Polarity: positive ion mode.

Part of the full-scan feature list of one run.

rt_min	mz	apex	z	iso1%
1.34	139.007	4.7e1	-	-
1.34	158.967	2.4e1	-	-
1.34	111.012	1.8e1	-	-
1.34	175.116	1.6e1	-	-
1.34	426.003	1.3e1	-	-
1.34	589.076	1.8e1	-	-
1.36	147.083	1.5e1	-	-
1.39	191.021	1.4e1	-	-
1.40	269.973	3.5e1	-	-
1.40	392.979	1.3e1	-	-
1.40	433.976	2.8e1	-	-
1.40	145.017	2.1e1	-	-
1.41	391.981	1.4e1	-	-
1.42	104.056	3.6e1	-	-
1.42	435.972	2.6e1	-	-
1.42	287.971	2.0e1	-	-
1.42	271.967	1.6e1	-	-
1.42	134.044	1.3e1	-	-
1.43	261.061	2.7e1	-	-
1.43	123.057	2.6e1	-	-
1.44	419.970	5.7e1	-	-
1.45	452.984	1.4e1	-	-
1.46	148.065	2.7e1	-	-
1.47	450.978	3.8e1	-	-
1.47	308.097	1.8e1	-	-
1.48	170.017	1.5e1	-	-
1.49	125.025	4.1e1	-	-
1.50	113.026	5.6e1	-	-
1.50	449.980	5.5e1	-	-
1.50	461.984	2.5e1	-	-
1.50	244.997	2.3e1	-	-
1.50	187.032	1.5e1	-	-
1.51	405.989	5.9e1	-	-
1.51	450.985	5.1e1	-	-
1.51	589.073	2.5e1	-	-
1.51	141.023	4.2e1	-	-
1.51	215.019	4.1e1	-	-
1.51	143.036	4.0e1	-	-
1.51	141.966	2.0e1	-	-
1.52	291.968	1.8e1	-	-
1.53	544.076	1.8e1	-	-
1.53	591.080	1.6e1	-	-
1.54	263.963	2.0e1	-	-
1.54	189.125	1.9e1	-	-
1.54	442.980	1.7e1	-	-
1.55	157.018	5.1e1	-	-
1.56	215.024	5.4e1	-	-
1.56	111.010	5.0e1	-	-
1.56	230.995	4.9e1	-	-
1.56	440.983	4.0e1	-	-
1.56	147.035	3.0e1	-	-
1.56	287.982	2.3e1	-	-
1.56	201.961	2.8e1	-	-
1.56	248.040	2.8e1	-	-
1.56	187.110	1.4e1	-	-
1.57	143.960	1.4e1	-	-
1.59	229.161	3.7e1	-	-
1.60	365.106	2.1e1	-	-
1.60	148.061	2.1e1	-	-
1.60	189.048	1.3e1	-	-
1.61	361.963	1.6e1	-	-
1.62	158.967	3.9e1	-	-
1.62	130.969	2.2e1	-	-
1.63	242.998	1.5e1	-	-
1.65	338.097	1.7e1	-	-
1.65	211.967	1.4e1	-	-
1.67	277.034	2.0e1	-	-
1.67	337.589	3.3e1	-	-
1.67	130.975	2.7e1	-	-
1.67	143.963	1.5e1	-	-
1.67	259.967	1.4e1	-	-
1.68	186.966	1.9e1	-	-
1.70	141.963	6.0e1	-	-
1.71	348.074	3.6e1	-	-
1.71	673.198	2.1e1	-	-
1.71	143.960	1.8e1	-	-
1.73	256.134	4.3e1	-	-
1.75	148.065	2.1e1	-	-
1.78	127.044	2.4e1	-	-
1.79	696.085	4.3e1	-	-
1.79	385.087	4.2e1	-	-
1.80	330.068	4.9e1	-	-
1.80	385.094	4.8e1	-	-
1.80	190.073	2.6e1	-	-
1.80	516.131	1.8e1	-	-
1.80	324.086	1.5e1	-	-
1.81	278.576	2.0e1	-	-
1.86	123.048	5.5e1	-	-
1.86	166.063	5.3e1	-	-
1.86	113.967	4.3e1	-	-
1.86	524.203	3.5e1	-	-
1.86	205.124	3.2e1	-	-
1.86	409.004	2.7e1	-	-
1.86	148.055	2.4e1	-	-
1.86	308.584	2.0e1	-	-
1.87	666.078	4.6e1	1	67
1.87	119.049	4.1e1	-	-
1.87	538.140	3.8e1	-	-
1.87	275.022	2.4e1	-	-
1.87	381.087	2.0e1	-	-
1.88	346.059	4.6e1	-	-
1.88	219.133	4.3e1	-	-
1.88	119.053	3.4e1	-	-
1.88	275.567	1.8e1	-	-
1.89	275.563	2.9e1	-	-
1.89	229.159	4.7e1	-	-
1.89	259.046	2.3e1	-	-
1.89	328.154	2.1e1	-	-
1.89	270.168	1.7e1	-	-
1.90	260.172	4.6e1	-	-
1.91	188.060	2.4e1	-	-
1.93	142.051	3.6e1	-	-
1.93	143.967	1.7e1	-	-
1.94	169.014	4.2e1	-	-
1.94	349.083	4.5e1	-	-
1.94	169.017	3.0e1	-	-
1.95	133.110	5.2e1	-	-
1.95	260.162	3.9e1	-	-
1.95	462.261	2.9e1	-	-
1.95	449.238	1.5e1	-	-
1.96	121.067	2.5e1	-	-
1.97	588.121	1.7e1	-	-
1.98	141.964	4.2e1	-	-
1.98	237.094	1.7e1	-	-
1.99	229.159	5.0e1	-	-
2.00	241.159	5.2e1	-	-
2.00	113.965	3.5e1	-	-
2.01	233.154	6.1e1	-	-
2.01	128.956	3.3e1	-	-
2.02	288.209	3.7e1	-	-
2.02	141.058	1.2e1	-	-
2.03	116.072	4.3e1	-	-
2.04	284.105	5.3e1	-	-
2.04	193.134	2.5e1	-	-
2.05	158.010	1.4e1	-	-
2.06	435.210	1.4e1	-	-
2.09	261.151	5.6e1	-	-
2.09	241.158	3.1e1	-	-
2.09	114.973	1.6e1	-	-
2.10	317.182	1.7e1	-	-
2.12	186.960	2.0e1	-	-
2.16	203.143	3.4e1	-	-
2.16	143.038	3.1e1	-	-
2.18	481.116	3.6e1	-	-
2.18	221.093	2.1e1	-	-
2.19	568.141	4.4e1	-	-
2.19	420.115	4.3e1	-	-
2.20	141.964	4.8e1	-	-
2.23	269.117	2.9e1	-	-
2.25	291.087	1.5e1	-	-
2.26	161.086	2.9e1	-	-
2.27	296.131	3.0e1	-	-
2.27	191.086	1.5e1	-	-
2.27	323.074	1.7e1	-	-
2.27	114.970	1.2e1	-	-
2.28	268.112	2.0e1	-	-
2.29	356.019	2.5e1	-	-
2.29	303.155	2.3e1	-	-
2.30	320.184	1.3e1	-	-
2.33	388.222	3.0e1	-	-
2.33	331.202	2.5e1	-	-
2.33	111.022	2.5e1	-	-
2.33	203.062	2.1e1	-	-
2.34	243.053	2.2e1	-	-
2.35	139.037	1.6e1	-	-
2.36	374.114	2.8e1	-	-
2.36	314.182	2.5e1	-	-
2.36	145.935	1.9e1	-	-
2.36	143.037	1.6e1	-	-
2.37	215.145	3.0e1	-	-
2.37	326.184	1.4e1	-	-
2.38	158.007	1.9e1	-	-
2.38	112.966	1.4e1	-	-
2.40	114.971	1.7e1	-	-
2.41	321.098	3.9e1	-	-
2.42	305.125	4.3e1	-	-
2.43	121.088	1.8e1	-	-
2.43	300.171	1.4e1	-	-
2.44	128.955	4.8e1	-	-
2.44	554.718	1.3e1	-	-
2.45	114.977	1.3e1	-	-
2.46	247.133	5.4e1	-	-
2.49	115.967	1.6e1	-	-
2.50	349.996	4.9e1	-	-
2.50	279.104	2.4e1	-	-
2.50	116.074	2.4e1	-	-
2.51	219.973	4.0e1	-	-
2.51	247.966	3.8e1	-	-
2.51	189.959	2.5e1	-	-
2.55	149.066	4.9e1	-	-
2.55	103.056	3.4e1	-	-
2.55	107.051	1.7e1	-	-
2.56	452.180	3.2e1	-	-
2.56	331.201	1.9e1	-	-
2.57	188.039	1.5e1	-	-
2.59	195.129	1.7e1	-	-
2.60	338.106	5.1e1	-	-
2.60	745.379	3.3e1	-	-
2.60	114.973	1.3e1	-	-
2.62	186.961	3.2e1	-	-
2.62	369.100	1.9e1	-	-
2.63	228.140	2.2e1	-	-
2.64	422.168	4.1e1	-	-
2.66	382.179	3.3e1	-	-
2.66	195.128	2.5e1	-	-
2.66	171.070	2.4e1	-	-
2.66	132.106	1.4e1	-	-
2.66	112.966	1.3e1	-	-
2.67	251.076	1.4e1	-	-
2.68	449.221	1.8e1	-	-
2.69	233.153	2.4e1	-	-
2.69	114.977	1.9e1	-	-
2.71	221.128	5.1e1	-	-
2.71	202.111	4.4e1	-	-
2.71	145.938	1.5e1	-	-
2.72	173.131	3.6e1	-	-
2.72	455.170	1.8e1	-	-
2.73	113.967	5.7e1	-	-
2.74	141.964	4.8e1	-	-
2.74	158.008	1.9e1	-	-
2.74	516.228	1.5e1	-	-
2.74	114.971	1.4e1	-	-
2.75	279.139	6.0e1	-	-
2.75	331.210	1.7e1	-	-
2.76	111.991	1.5e1	-	-
2.76	177.059	1.3e1	-	-
2.77	158.089	1.8e1	-	-
2.77	229.126	1.5e1	-	-
2.78	219.056	5.2e1	-	-
2.78	260.164	4.7e1	-	-
2.80	111.021	2.4e1	-	-
2.82	145.931	1.5e1	-	-
2.84	219.058	5.0e1	-	-
2.85	157.137	1.8e1	-	-
2.85	159.028	1.5e1	-	-
2.86	262.134	4.1e1	-	-
2.86	132.105	3.6e1	-	-
2.87	189.128	4.9e1	-	-
2.87	599.194	1.3e1	-	-
2.90	347.196	1.4e1	-	-
2.93	335.116	6.0e1	-	-
2.93	351.082	1.4e1	-	-
2.93	135.103	3.7e1	-	-
2.94	417.250	1.7e1	-	-
2.95	466.088	4.4e1	-	-
2.95	392.010	1.4e1	-	-
2.95	513.088	1.3e1	-	-
2.96	332.224	3.1e1	-	-
2.99	128.957	3.8e1	-	-
2.99	186.965	2.9e1	-	-
3.03	239.153	3.1e1	-	-
3.03	114.970	1.4e1	-	-
3.05	111.987	1.9e1	-	-
3.07	141.965	4.4e1	-	-
3.07	206.054	2.7e1	-	-
3.10	111.023	3.1e1	-	-
3.10	295.178	2.4e1	-	-
3.11	141.961	3.8e1	-	-
3.11	186.961	3.5e1	-	-
3.14	112.019	1.5e1	-	-
3.15	130.970	5.7e1	-	-
3.17	128.954	4.5e1	-	-
3.17	171.995	1.5e1	-	-
3.20	146.062	5.8e1	-	-
3.20	209.100	2.5e1	-	-
3.21	593.201	4.9e1	-	-
3.22	406.138	5.9e1	-	-
3.22	483.052	5.0e1	-	-
3.22	207.067	4.6e1	-	-
3.22	113.061	1.9e1	-	-
3.23	353.094	4.5e1	-	-
3.23	376.176	2.5e1	-	-
3.24	267.140	5.9e1	-	-
3.25	114.972	1.5e1	-	-
3.25	112.960	1.4e1	-	-
3.27	743.222	2.1e1	-	-
3.27	110.021	1.3e1	-	-
3.32	158.005	1.9e1	-	-
3.32	460.248	1.3e1	-	-
3.34	604.187	4.9e1	-	-
3.34	141.963	4.3e1	-	-
3.34	266.159	3.9e1	-	-
3.34	115.972	1.3e1	-	-
3.37	128.955	5.7e1	-	-
3.37	581.155	3.2e1	-	-
3.37	469.144	2.6e1	-	-
3.38	524.747	3.9e1	-	-
3.38	190.056	3.3e1	-	-
3.38	114.094	1.9e1	-	-
3.38	145.085	1.7e1	-	-
3.39	551.929	1.8e1	3	134
3.41	599.165	5.9e1	-	-
3.43	145.934	1.5e1	-	-
3.45	111.022	3.5e1	-	-
3.50	374.235	4.3e1	-	-
3.51	115.968	1.7e1	-	-
3.51	112.018	1.4e1	-	-
3.53	186.963	4.3e1	-	-
3.53	417.236	2.2e1	-	-
3.55	117.095	6.2e1	-	-
3.55	743.214	6.1e1	-	-
3.55	127.079	5.9e1	-	-
3.55	703.217	5.2e1	-	-
3.55	363.110	4.6e1	-	-
3.55	163.100	4.4e1	-	-
3.55	594.809	3.7e1	2	73
3.56	279.142	3.2e1	-	-
3.58	111.989	1.6e1	-	-
3.59	634.569	1.9e1	-	-
3.60	634.065	5.6e1	-	-
3.60	680.077	4.5e1	-	-
3.60	597.148	3.1e1	-	-
3.60	461.111	2.2e1	-	-
3.60	1183.272	2.0e1	-	-
3.60	724.068	1.9e1	-	-
3.60	675.093	1.8e1	-	-
3.60	318.037	1.6e1	2	50
3.60	607.119	1.3e1	-	-
3.61	693.095	4.6e1	-	-
3.61	564.144	3.6e1	-	-
3.61	609.617	1.6e1	-	-
3.63	130.163	3.0e1	-	-
3.65	382.255	2.1e1	-	-
3.66	444.216	4.6e1	-	-
3.66	727.209	3.5e1	-	-
3.66	317.030	1.7e1	-	-
3.67	479.093	6.1e1	-	-
3.70	147.048	2.1e1	-	-
3.70	110.019	1.3e1	-	-
3.70	203.976	2.4e1	-	-
3.72	130.971	5.5e1	-	-
3.72	437.207	5.5e1	-	-
3.73	420.257	3.6e1	-	-
3.74	113.967	6.0e1	-	-
3.75	158.008	2.3e1	-	-
3.75	667.861	2.3e1	-	-
3.75	130.008	1.5e1	-	-
3.75	452.168	1.9e1	-	-
3.76	245.192	5.9e1	-	-
3.77	436.188	1.5e1	-	-
3.78	924.133	2.1e1	-	-
3.78	1199.266	1.8e1	-	-
3.79	581.387	3.6e1	-	-
3.79	1193.290	3.3e1	1	51
3.79	610.115	2.6e1	1	50
3.79	579.806	1.7e1	-	-
3.80	681.086	5.6e1	-	-
3.80	608.615	5.3e1	2	95
3.80	581.511	4.7e1	-	-
3.80	1164.317	3.7e1	-	-
3.80	1213.225	2.4e1	-	-
3.80	585.285	2.2e1	-	-
3.80	318.215	2.1e1	-	-
3.80	607.108	1.5e1	-	-
3.80	339.055	1.4e1	-	-
3.81	1217.248	5.3e1	-	-
3.81	1794.361	3.9e1	-	-
3.81	610.106	2.0e1	-	-
3.81	682.079	1.8e1	-	-
3.81	925.633	1.4e1	-	-
3.81	598.150	2.3e1	-	-
3.81	724.063	1.8e1	-	-
3.81	599.119	1.4e1	-	-
3.81	112.022	1.3e1	-	-
3.82	207.070	2.1e1	-	-
3.82	629.153	1.4e1	-	-
3.83	727.213	6.1e1	-	-
3.83	925.142	2.0e1	-	-
3.83	676.095	1.8e1	-	-
3.83	317.540	1.3e1	-	-
3.84	603.141	5.1e1	-	-
3.84	728.240	1.5e1	-	-
3.85	1796.369	3.1e1	1	77
3.85	318.040	2.6e1	-	-
3.85	339.553	2.0e1	-	-
3.85	605.119	1.5e1	-	-
3.86	635.074	6.3e1	-	-
3.86	461.109	2.0e1	-	-
3.86	207.143	4.9e1	-	-
3.86	246.194	3.6e1	-	-
3.86	123.119	1.4e1	-	-
3.87	600.121	5.3e1	-	-
3.87	1199.244	3.8e1	1	50
3.87	128.956	3.1e1	-	-
3.88	1183.248	5.3e1	-	-
3.88	599.610	3.2e1	1	53
3.90	723.105	6.0e1	-	-
3.90	328.032	1.7e1	-	-
3.92	610.518	2.0e1	-	-
3.92	227.165	2.4e1	-	-
3.92	1278.275	2.2e1	-	-
3.92	645.158	1.8e1	-	-
3.93	627.161	5.4e1	-	-
3.93	447.105	2.5e1	-	-
3.93	333.545	1.5e1	-	-
3.94	649.130	3.1e1	-	-
3.94	516.156	2.7e1	-	-
3.95	169.983	1.3e1	-	-
3.96	179.074	2.0e1	-	-
3.97	128.954	3.7e1	-	-
